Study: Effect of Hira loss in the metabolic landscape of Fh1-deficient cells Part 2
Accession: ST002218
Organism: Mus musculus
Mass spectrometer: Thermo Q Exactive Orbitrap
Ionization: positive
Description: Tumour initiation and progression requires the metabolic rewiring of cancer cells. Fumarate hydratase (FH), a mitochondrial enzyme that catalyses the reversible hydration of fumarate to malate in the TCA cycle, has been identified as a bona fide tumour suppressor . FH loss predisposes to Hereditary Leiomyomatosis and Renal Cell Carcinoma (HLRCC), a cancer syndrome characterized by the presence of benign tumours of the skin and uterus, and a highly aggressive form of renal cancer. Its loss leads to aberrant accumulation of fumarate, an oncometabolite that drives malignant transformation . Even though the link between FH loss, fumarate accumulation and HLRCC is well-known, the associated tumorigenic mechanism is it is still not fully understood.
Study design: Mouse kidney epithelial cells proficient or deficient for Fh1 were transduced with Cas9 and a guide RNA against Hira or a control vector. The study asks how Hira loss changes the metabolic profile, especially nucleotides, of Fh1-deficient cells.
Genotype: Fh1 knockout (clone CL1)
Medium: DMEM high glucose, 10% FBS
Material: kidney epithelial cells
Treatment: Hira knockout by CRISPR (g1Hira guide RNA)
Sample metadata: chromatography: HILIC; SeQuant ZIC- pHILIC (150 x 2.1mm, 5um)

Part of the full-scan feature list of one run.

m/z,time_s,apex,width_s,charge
617.947,935,2.3e5,11,-
254.994,935,1.5e5,183,-
175.054,936,1.9e5,9,-
175.107,936,1.8e5,18,-
709.933,936,1.7e5,18,-
98.984,937,8.2e5,9,-
158.092,937,6.3e5,16,-
295.078,937,3.6e5,16,-
317.060,937,2.9e5,15,-
763.324,937,2.8e5,6,-
175.181,937,2.6e5,16,-
763.400,937,2.3e5,6,-
763.554,937,1.8e5,14,-
212.178,937,1.4e5,39,-
97.040,937,1.4e5,103,-
706.081,937,1.4e5,25,-
197.101,939,1.3e6,14,-
368.196,939,5.2e5,15,-
332.005,939,3.9e5,390,-
763.092,939,2.3e5,10,-
219.082,939,2.2e5,14,-
714.642,939,1.9e5,14,-
831.111,940,4.8e5,5,-
597.294,940,2.2e5,16,-
830.946,940,2.1e5,16,-
709.162,940,1.9e5,13,-
709.014,940,1.5e5,11,-
365.207,940,1.5e5,105,-
130.097,941,7.4e5,15,-
116.071,941,4.9e5,16,-
349.230,941,2.7e5,10,-
826.850,941,1.8e5,19,-
157.108,941,1.7e5,18,-
70.064,941,1.6e5,15,-
175.109,942,3.0e5,21,-
175.184,942,2.6e5,9,-
175.132,942,1.9e5,11,-
215.023,942,1.6e5,264,-
203.223,942,1.5e5,10,-
175.104,942,1.5e5,14,-
